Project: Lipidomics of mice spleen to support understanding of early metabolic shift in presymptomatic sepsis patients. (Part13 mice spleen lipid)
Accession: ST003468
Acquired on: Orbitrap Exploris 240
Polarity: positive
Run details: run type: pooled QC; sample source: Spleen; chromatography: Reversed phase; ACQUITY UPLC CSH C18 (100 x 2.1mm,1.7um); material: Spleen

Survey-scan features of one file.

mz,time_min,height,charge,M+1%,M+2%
1281.306,14.35,4.2e6,1,107,75
1010.323,14.35,2.2e6,1,79,87
1338.380,14.35,1.3e6,1,80,-
744.593,14.35,8.9e5,1,61,-
1014.322,14.35,7.0e5,-,-,-
548.504,14.35,6.0e5,-,-,-
1151.313,14.35,5.0e5,-,-,-
1280.305,14.36,3.0e6,-,-,-
1144.272,14.36,1.4e6,1,113,103
1159.289,14.36,1.1e6,1,85,-
1356.248,14.36,1.0e6,-,-,-
980.331,14.36,5.2e5,1,88,-
1354.343,14.37,6.9e5,-,-,-
1375.349,14.37,4.3e5,-,-,-
772.274,14.38,2.8e6,1,77,51
1476.242,14.38,2.1e6,1,134,-
1374.363,14.38,6.7e5,-,-,-
1252.228,14.38,5.6e5,-,-,-
686.585,14.39,3.0e6,1,54,19
707.703,14.39,1.9e6,1,57,-
1318.231,14.39,1.5e6,1,97,48
1100.304,14.39,8.2e5,-,-,-
693.688,14.39,7.5e5,-,-,-
870.695,14.40,8.7e5,1,72,-
892.244,14.42,5.6e6,1,89,70
1176.210,14.42,1.6e6,1,93,103
1307.401,14.42,1.5e6,1,99,77
1232.272,14.42,1.4e6,1,115,-
1306.401,14.42,1.1e6,-,-,-
1297.286,14.42,7.6e5,-,-,-
966.316,14.42,7.3e5,-,-,-
948.307,14.42,5.0e5,1,79,-
1284.274,14.42,4.7e5,1,126,-
1334.219,14.42,4.6e5,-,-,-
834.679,14.43,6.5e6,1,62,16
644.596,14.43,4.3e6,1,56,-
1387.288,14.43,3.3e6,-,-,-
604.603,14.43,2.5e6,-,-,-
695.702,14.43,1.8e6,1,49,-
990.408,14.43,1.2e6,-,-,-
1422.273,14.43,1.1e6,-,-,-
992.407,14.43,9.6e5,-,-,-
967.317,14.43,8.8e5,1,72,35
794.687,14.43,7.9e5,-,-,-
1280.373,14.43,7.2e5,1,117,-
1236.322,14.43,7.0e5,-,-,-
660.569,14.43,6.0e5,-,-,-
1274.253,14.43,5.5e5,-,-,-
656.582,14.43,5.2e5,-,-,-
1313.297,14.43,4.8e5,-,-,-
1263.356,14.44,5.8e6,1,97,84
906.260,14.44,5.8e6,1,83,73
1262.355,14.44,4.4e6,-,-,-
817.715,14.44,7.5e5,1,46,-
1417.378,14.44,6.2e5,-,-,-
1251.326,14.45,6.2e5,-,-,-
1368.165,14.46,5.6e6,1,133,-
1369.560,14.46,5.4e6,-,-,-
1371.557,14.46,4.4e6,-,-,-
355.070,14.46,2.7e6,-,-,-
359.028,14.46,2.7e6,-,-,-
1333.345,14.46,2.6e6,1,108,-
1373.159,14.46,2.4e6,-,-,-
299.062,14.46,2.4e6,-,-,-
1373.599,14.46,2.3e6,-,-,-
1369.666,14.46,2.2e6,-,-,-
1371.098,14.46,2.2e6,-,-,-
1368.102,14.46,2.1e6,2,257,-
1371.664,14.46,1.7e6,2,223,-
1369.727,14.46,1.5e6,-,-,-
1373.201,14.46,1.3e6,-,-,-
268.979,14.46,1.3e6,-,-,-
285.010,14.46,1.2e6,-,-,-
1112.341,14.46,1.2e6,1,95,-
342.103,14.46,1.1e6,-,-,-
342.720,14.46,1.0e6,-,-,-
342.470,14.46,1.0e6,-,-,-
1369.041,14.46,1.0e6,-,-,-
342.089,14.46,9.2e5,-,-,-
342.353,14.46,9.1e5,-,-,-
308.026,14.46,7.4e5,-,-,-
1382.393,14.46,7.0e5,-,-,-
1438.459,14.46,6.4e5,1,142,-
1099.217,14.46,4.9e5,-,-,-
361.366,14.46,4.8e5,-,-,-
1369.208,14.47,5.6e6,1,89,79
1389.308,14.47,5.5e6,-,-,-
1409.409,14.47,3.0e6,-,-,-
203.086,14.47,2.3e6,-,-,-
1353.358,14.47,2.2e6,1,119,99
1395.400,14.47,2.1e6,-,-,-
1440.460,14.47,1.3e6,1,65,-
1126.391,14.47,1.0e6,-,-,-
1383.393,14.47,9.8e5,1,103,74
342.603,14.47,9.7e5,2,68,-
1394.402,14.47,9.3e5,-,-,-
445.120,14.47,8.8e5,-,-,-
429.089,14.47,7.8e5,-,-,-
342.589,14.47,7.6e5,-,-,-
342.339,14.47,7.3e5,2,69,-
342.852,14.47,7.3e5,-,-,-
343.089,14.47,6.2e5,-,-,-
1418.377,14.47,6.0e5,1,135,-
482.405,14.47,5.3e5,-,-,-
1388.288,14.48,1.8e6,-,-,-
1127.392,14.48,1.4e6,1,90,55
851.253,14.48,5.0e5,-,-,-
368.425,14.48,4.5e5,-,-,-
952.285,14.49,8.5e5,-,-,-
1477.343,14.50,7.0e5,1,38,-
829.716,14.50,5.3e5,-,-,-
1472.339,14.51,1.6e6,-,-,-
1100.214,14.51,1.4e6,1,95,85
1191.265,14.51,7.9e5,-,-,-
1190.267,14.51,6.6e5,-,-,-
1433.344,14.52,4.6e5,-,-,-
1343.273,14.52,4.6e5,-,-,-
1287.188,14.52,4.5e5,-,-,-
1423.273,14.52,4.4e5,-,-,-
1040.245,14.53,2.6e6,1,96,92
1299.365,14.53,2.2e6,1,56,18
1294.284,14.53,7.7e5,-,-,-
1351.428,14.53,7.3e5,1,109,77
1431.346,14.53,6.4e5,-,-,-
1297.287,14.53,5.8e5,-,-,-
1288.190,14.53,5.8e5,1,99,62
1350.430,14.53,5.3e5,-,-,-
1100.300,14.53,4.8e5,-,-,-
1234.361,14.54,2.2e6,1,114,-
1101.304,14.56,5.6e5,-,-,-
592.675,14.57,3.7e6,1,54,-
962.322,14.58,2.1e6,1,76,82
672.627,14.58,1.5e6,-,-,-
1295.286,14.58,1.0e6,1,109,-
656.582,14.58,9.0e5,-,-,-
1253.230,14.58,4.9e5,-,-,-
650.645,14.59,2.5e6,1,60,-
1213.296,14.59,1.4e6,1,39,-
1310.303,14.59,1.4e6,-,-,-
844.276,14.59,1.2e6,1,52,93
1368.279,14.59,8.7e5,1,121,-
1075.307,14.59,8.0e5,-,-,-
1458.314,14.59,6.2e5,1,79,75
297.588,14.59,5.8e5,-,-,-
1216.403,14.60,6.2e6,-,-,-
1230.413,14.60,6.0e6,1,94,90
1189.196,14.60,3.3e6,1,102,-
203.086,14.60,2.1e6,-,-,-
1229.400,14.60,1.9e6,-,-,-
1113.286,14.60,1.8e6,1,56,47
359.029,14.60,1.7e6,-,-,-
1215.384,14.60,1.7e6,-,-,-
1111.287,14.60,1.5e6,1,90,-
1189.602,14.60,1.2e6,-,-,-
297.098,14.60,7.7e5,-,-,-
356.070,14.60,7.3e5,-,-,-
297.348,14.60,6.8e5,-,-,-
297.598,14.60,6.6e5,-,-,-
1298.283,14.60,6.3e5,-,-,-
1428.353,14.60,5.8e5,-,-,-
1404.245,14.60,5.7e5,-,-,-
924.269,14.60,5.7e5,-,-,-
429.088,14.60,5.6e5,-,-,-
703.215,14.60,4.2e5,-,-,-
1356.321,14.61,4.1e6,1,118,-
355.070,14.61,1.7e6,-,-,-
299.062,14.61,1.6e6,-,-,-
1173.352,14.61,1.1e6,1,94,97
288.922,14.61,9.5e5,-,-,-
628.194,14.61,6.6e5,-,-,-
1203.389,14.61,6.1e5,-,-,-
664.457,14.61,5.8e5,-,-,-
1354.332,14.62,2.1e6,1,133,-
1248.344,14.62,1.0e6,1,70,64
1260.376,14.63,2.9e6,1,106,-
832.278,14.63,1.5e6,1,77,73
1130.331,14.63,1.5e6,1,102,105
1267.359,14.63,1.4e6,1,63,-
1043.246,14.63,7.7e5,-,-,-
548.504,14.63,6.6e5,-,-,-
1234.329,14.63,5.5e5,1,116,-
1482.240,14.64,4.6e5,-,-,-
1085.346,14.65,1.5e6,1,94,58
1084.344,14.65,1.1e6,-,-,-
1380.422,14.65,6.6e5,1,118,-
1250.239,14.65,4.8e5,-,-,-
1056.277,14.66,3.4e6,-,-,-
1252.231,14.66,5.1e5,-,-,-
1058.275,14.67,3.5e6,1,65,-
636.629,14.67,2.4e6,1,48,-
658.611,14.67,1.6e6,1,48,-
1469.428,14.67,1.1e6,-,-,-
709.718,14.67,6.7e5,1,64,-
1470.430,14.69,5.9e6,1,140,-
1484.440,14.69,4.8e6,1,114,-
1443.166,14.69,4.3e6,1,114,88
1464.329,14.69,4.3e6,1,104,103
1443.641,14.69,3.1e6,1,114,86
1442.166,14.69,3.0e6,-,-,-
1463.327,14.69,2.7e6,-,-,-
1443.098,14.69,1.7e6,2,118,-
1407.363,14.69,1.4e6,1,115,-
1445.093,14.69,1.4e6,1,65,-
1427.381,14.69,1.1e6,1,134,-
1483.424,14.69,1.1e6,-,-,-
1443.708,14.69,1.0e6,-,-,-
268.978,14.69,9.2e5,-,-,-
285.010,14.69,8.3e5,-,-,-
618.618,14.69,8.2e5,-,-,-
203.081,14.69,7.3e5,-,-,-
361.225,14.69,6.7e5,-,-,-
1423.274,14.69,6.1e5,-,-,-
360.609,14.69,5.9e5,-,-,-
445.120,14.69,5.9e5,1,42,-
1454.382,14.69,5.8e5,-,-,-
1192.265,14.69,5.7e5,1,59,-
360.859,14.69,5.6e5,-,-,-
360.975,14.69,5.6e5,-,-,-
361.367,14.69,5.0e5,-,-,-
304.300,14.69,4.9e5,-,-,-
361.108,14.69,4.6e5,2,73,-
361.474,14.69,4.5e5,-,-,-
1076.306,14.69,4.4e5,-,-,-
1442.640,14.70,2.1e6,-,-,-
223.064,14.70,4.6e5,-,-,-
360.843,14.70,4.6e5,-,-,-
925.270,14.70,4.4e5,-,-,-
851.252,14.70,4.2e5,1,59,-
1416.277,14.71,4.0e6,1,125,-
1332.216,14.71,5.2e5,-,-,-
1343.274,14.71,4.7e5,-,-,-
1370.279,14.71,4.4e5,-,-,-
1413.373,14.73,1.8e6,1,113,84
846.696,14.73,8.8e5,1,47,-
1250.339,14.73,6.6e5,1,70,71
879.745,14.73,4.8e5,2,101,-
1173.376,14.74,8.4e5,1,74,62
1172.376,14.74,6.8e5,-,-,-
1417.373,14.74,5.3e5,1,71,-
1201.411,14.75,1.3e6,1,112,70
1200.410,14.75,1.1e6,-,-,-
1220.345,14.75,8.9e5,-,-,-
872.710,14.75,5.6e5,1,54,-
967.263,14.76,2.7e6,1,83,54
966.263,14.76,2.6e6,-,-,-
996.309,14.76,1.7e6,1,89,97
1064.427,14.76,1.1e6,1,84,81
1473.339,14.77,2.0e6,1,122,103
846.293,14.77,1.2e6,-,-,-
847.293,14.77,1.1e6,1,78,51
607.566,14.78,1.8e6,1,41,-
670.635,14.78,1.1e6,1,31,-
1296.283,14.78,8.3e5,-,-,-
715.546,14.78,6.9e5,1,46,-
1375.379,14.78,4.9e5,1,46,-
625.577,14.78,4.8e5,1,56,-
1424.446,14.78,4.3e5,-,-,-
663.533,14.80,4.3e6,1,43,13
1272.128,14.80,3.3e6,1,95,43
1309.384,14.80,1.7e6,1,104,84
1308.381,14.80,1.3e6,-,-,-
684.650,14.80,9.2e5,1,47,-
341.305,14.80,7.6e5,-,-,-
1427.446,14.80,5.0e5,1,69,-
1341.277,14.80,4.3e5,1,105,-
709.527,14.80,4.3e5,-,-,-
1465.229,14.81,1.2e6,1,46,17
1486.258,14.81,5.2e5,1,120,-
722.528,14.83,4.2e5,-,-,-
1234.324,14.84,6.5e5,1,70,90
745.548,14.84,4.6e5,-,-,-
1290.421,14.85,4.0e6,1,118,-
1368.183,14.85,3.8e6,1,125,-
1249.235,14.85,1.8e6,1,96,-
203.086,14.85,1.4e6,-,-,-
1289.405,14.85,9.6e5,-,-,-
1249.364,14.85,8.6e5,-,-,-
1308.306,14.85,5.5e5,-,-,-
438.379,14.85,4.5e5,-,-,-
1042.335,14.85,4.4e5,-,-,-
388.254,14.85,4.4e5,-,-,-
1304.429,14.86,3.6e6,1,125,104
1424.246,14.86,2.4e6,1,97,-
1263.587,14.86,2.2e6,1,110,81
1263.199,14.86,2.0e6,1,111,83
1161.183,14.86,2.0e6,1,58,35
1159.183,14.86,1.6e6,1,86,-
1263.546,14.86,1.5e6,1,106,72
1186.306,14.86,1.4e6,1,93,-
1303.420,14.86,1.3e6,-,-,-
1428.351,14.86,1.2e6,1,126,-
299.062,14.86,1.1e6,-,-,-
355.070,14.86,1.1e6,1,17,-
1284.325,14.86,1.1e6,1,89,78
359.029,14.86,1.0e6,-,-,-
1310.306,14.86,9.2e5,1,111,-
1185.308,14.86,7.8e5,-,-,-
1459.328,14.86,7.6e5,-,-,-
634.648,14.86,6.6e5,-,-,-
992.263,14.86,6.2e5,1,69,-
1298.284,14.86,5.3e5,-,-,-
285.010,14.86,5.2e5,-,-,-
1176.210,14.86,5.1e5,1,83,103
316.103,14.86,5.1e5,-,-,-
268.978,14.86,4.9e5,-,-,-
1454.437,14.86,4.7e5,1,102,103
914.780,14.86,4.5e5,-,-,-
315.843,14.86,4.5e5,-,-,-
998.300,14.87,7.2e5,1,91,-
1354.242,14.87,7.2e5,-,-,-
1329.320,14.87,5.4e5,-,-,-
1204.347,14.88,8.7e5,-,-,-
916.753,14.88,6.5e5,2,152,-
1353.245,14.88,5.2e5,-,-,-
1278.332,14.89,4.3e6,1,126,-
1334.394,14.89,1.7e6,1,99,-
1482.382,14.89,6.5e5,1,101,80
1036.341,14.90,1.1e6,1,87,85
672.627,14.92,4.9e6,1,45,14
632.634,14.92,2.3e6,1,44,-
723.734,14.92,1.8e6,1,54,-
1159.362,14.92,7.9e5,1,87,66
1158.362,14.92,6.4e5,-,-,-
688.601,14.92,5.3e5,1,45,-
684.614,14.92,4.3e5,-,-,-
964.338,14.94,6.1e6,1,93,86
919.298,14.94,6.9e5,1,71,44
918.300,14.94,6.2e5,-,-,-
1336.249,14.95,7.3e5,1,118,-
1364.279,14.96,3.9e6,1,129,-
744.654,14.96,2.7e6,1,52,15
732.617,14.96,1.2e6,1,50,14
738.549,14.96,1.2e6,1,39,19
800.716,14.96,5.7e5,1,61,-
786.700,14.96,5.2e5,1,49,-
758.670,14.97,2.7e6,1,48,13
788.677,14.97,4.9e5,1,56,-
906.298,14.97,4.4e5,1,74,67
1146.326,14.98,3.6e6,1,107,106
1338.303,14.98,7.6e5,1,130,-
1342.296,14.98,7.0e5,-,-,-
1202.392,14.98,6.4e5,1,101,108
1398.266,14.99,4.6e6,1,131,-
812.655,14.99,2.2e6,1,61,20
833.583,14.99,7.6e5,1,61,-
818.614,14.99,6.4e5,-,-,-
1274.429,15.00,9.6e5,1,108,-
1246.392,15.00,4.2e5,1,107,99
1383.401,15.01,1.1e6,1,99,77
1382.399,15.01,7.3e5,-,-,-
1075.307,15.05,4.2e5,1,66,-
1455.330,15.06,2.2e6,1,102,100
1040.282,15.06,1.7e6,1,102,86
1138.443,15.06,1.4e6,1,103,89
1454.329,15.06,1.4e6,-,-,-
953.263,15.06,1.1e6,2,156,-
1304.315,15.06,4.5e5,-,-,-
804.236,15.07,7.4e5,2,121,-
652.660,15.08,7.1e5,1,61,-
359.028,15.08,6.9e5,-,-,-
203.086,15.08,6.6e5,-,-,-
299.062,15.08,6.3e5,-,-,-
1259.318,15.08,5.7e5,1,92,91
1323.385,15.08,4.4e5,1,103,86
1364.437,15.09,4.3e6,1,122,-
202.078,15.09,3.5e6,1,10,-
1378.447,15.09,2.1e6,1,113,-
795.628,15.09,1.7e6,1,70,-
1297.350,15.09,1.4e6,1,107,63
1338.240,15.09,1.1e6,1,46,-
1336.198,15.09,1.0e6,1,125,-
1363.430,15.09,8.6e5,-,-,-
1377.445,15.09,7.4e5,-,-,-
355.070,15.09,5.5e5,-,-,-
839.672,15.09,4.4e5,-,-,-
268.978,15.09,4.4e5,-,-,-
817.611,15.10,5.5e6,1,70,16
840.687,15.10,2.6e6,1,59,22
1339.322,15.10,2.5e6,-,-,-
833.584,15.10,2.4e6,1,50,23
868.717,15.10,2.2e6,1,73,27
920.312,15.10,7.5e5,1,77,56
1394.370,15.10,5.8e5,-,-,-
1341.301,15.11,1.9e6,1,74,38
854.703,15.11,1.7e6,1,60,17
1395.368,15.11,8.1e5,1,99,76
1248.249,15.12,3.2e6,1,113,-
1357.318,15.12,1.3e6,-,-,-
1408.415,15.12,1.0e6,1,115,-
1305.312,15.12,5.8e5,1,88,-
1278.365,15.12,5.6e5,1,118,-
1352.345,15.13,2.8e6,1,133,-
1491.008,15.17,7.8e5,1,86,39
1440.990,15.19,1.2e6,1,94,42
1110.360,15.19,1.1e6,1,104,97
1488.319,15.19,6.8e5,1,129,-
1038.357,15.21,3.7e6,1,92,90
990.774,15.21,2.2e6,2,153,-
990.273,15.21,1.1e6,-,-,-
1467.006,15.22,4.3e6,1,91,47
